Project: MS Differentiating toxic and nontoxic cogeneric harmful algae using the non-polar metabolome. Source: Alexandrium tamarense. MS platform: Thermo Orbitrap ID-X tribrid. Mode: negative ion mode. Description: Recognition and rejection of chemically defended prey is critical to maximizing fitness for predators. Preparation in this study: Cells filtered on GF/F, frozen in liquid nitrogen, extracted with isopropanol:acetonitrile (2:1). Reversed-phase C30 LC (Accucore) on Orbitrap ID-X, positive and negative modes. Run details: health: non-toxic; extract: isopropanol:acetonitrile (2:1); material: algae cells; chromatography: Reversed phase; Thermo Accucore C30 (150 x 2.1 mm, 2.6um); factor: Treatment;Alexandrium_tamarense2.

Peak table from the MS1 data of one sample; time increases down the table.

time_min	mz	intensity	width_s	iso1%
5.96	1775.011	1.7e5	3	66
5.98	809.609	2.0e5	9	51
5.99	1255.702	8.1e5	5	67
5.99	817.657	6.5e5	6	55
5.99	844.595	3.7e5	5	-
5.99	679.552	2.3e5	4	41
5.99	1073.698	2.2e5	5	82
5.99	627.346	1.9e5	5	82
6.01	663.630	2.8e5	19	-
6.01	731.528	2.7e5	5	43
6.02	667.515	2.7e5	8	48
6.02	843.672	2.3e5	6	78
6.03	633.619	4.3e5	18	60
6.03	716.552	4.0e5	9	-
6.03	785.536	3.4e5	6	59
6.04	995.576	4.0e5	7	83
6.05	849.662	2.5e5	11	67
6.07	493.427	2.0e5	5	28
6.08	1147.713	8.5e5	6	76
6.09	719.594	8.8e5	5	44
6.10	299.099	4.8e5	17	-
6.11	823.646	4.1e5	9	72
6.11	791.616	3.4e5	4	45
6.11	248.961	3.3e5	9	-
6.11	723.484	2.4e5	7	46
6.11	897.662	1.9e5	4	55
6.12	693.531	5.5e5	6	53
6.12	638.553	4.8e5	4	35
6.12	873.662	3.9e5	8	64
6.12	670.563	3.6e5	4	46
6.12	899.678	3.5e5	12	69
6.12	654.500	3.2e5	5	-
6.12	345.104	2.8e5	15	-
6.12	690.568	1.6e5	11	-
6.13	1180.117	8.0e5	3	69
6.13	566.551	4.4e5	4	41
6.13	961.699	2.1e5	4	55
6.13	819.672	1.8e5	13	-
6.14	629.547	6.8e5	5	36
6.15	1018.512	2.1e5	3	80
6.16	898.580	3.5e5	5	59
6.16	749.499	2.4e5	10	47
6.17	677.545	3.6e5	6	-
6.17	1576.131	3.5e5	5	133
6.17	1431.879	2.4e5	5	90
6.18	723.535	4.3e5	6	-
6.18	724.539	3.3e5	7	-
6.18	599.529	2.9e5	6	33
6.19	1663.154	1.8e5	4	114
6.20	1334.750	2.5e5	4	75
6.20	1001.543	2.4e5	4	62
6.20	686.549	2.4e5	4	60
6.20	1057.613	2.4e5	6	70
6.20	1396.766	2.2e5	5	95
6.20	391.001	1.8e5	27	-
6.21	1079.559	1.1e6	5	83
6.21	810.556	7.2e5	4	58
6.21	764.566	6.3e5	5	48
6.21	1125.549	2.8e5	5	96
6.21	775.515	2.1e5	5	62
6.22	707.527	3.7e5	6	52
6.22	1097.731	2.2e5	4	75
6.22	927.550	6.9e5	4	79
6.22	797.630	2.8e5	10	-
6.22	925.534	2.8e5	4	44
6.22	1011.715	2.7e5	6	78
6.23	959.699	6.8e5	4	76
6.24	881.508	7.5e5	6	59
6.25	825.662	2.9e5	6	56
6.26	715.646	3.0e5	4	46
6.26	1321.330	2.6e5	4	116
6.27	1047.681	2.2e5	4	67
6.27	828.657	1.8e5	6	52
6.27	851.677	1.7e5	7	57
6.28	771.615	5.3e5	5	47
6.28	996.676	4.8e5	5	53
6.28	692.340	1.9e5	5	40
6.31	1945.976	1.8e5	3	141
6.32	1101.468	7.6e5	4	94
6.32	1656.030	6.0e5	4	129
6.32	977.462	4.9e5	4	69
6.32	1071.472	1.8e5	3	-
6.33	992.488	9.0e5	4	40
6.33	827.514	2.9e5	6	68
6.33	824.535	1.8e5	5	-
6.33	158.975	9.3e5	5	-
6.33	825.531	7.1e5	5	37
6.33	791.616	1.9e5	6	74
6.34	775.637	1.7e5	9	-
6.35	756.547	4.4e5	5	-
6.35	1069.757	2.6e5	8	61
6.35	1479.982	2.5e5	2	73
6.35	731.528	2.5e5	5	52
6.35	509.459	2.0e5	5	50
6.35	1013.575	2.0e5	3	-
6.37	818.592	6.3e5	4	49
6.37	405.017	1.9e5	5	-
6.37	1349.819	1.6e5	4	62
6.38	1281.832	1.1e6	4	79
6.38	1147.747	6.5e5	5	79
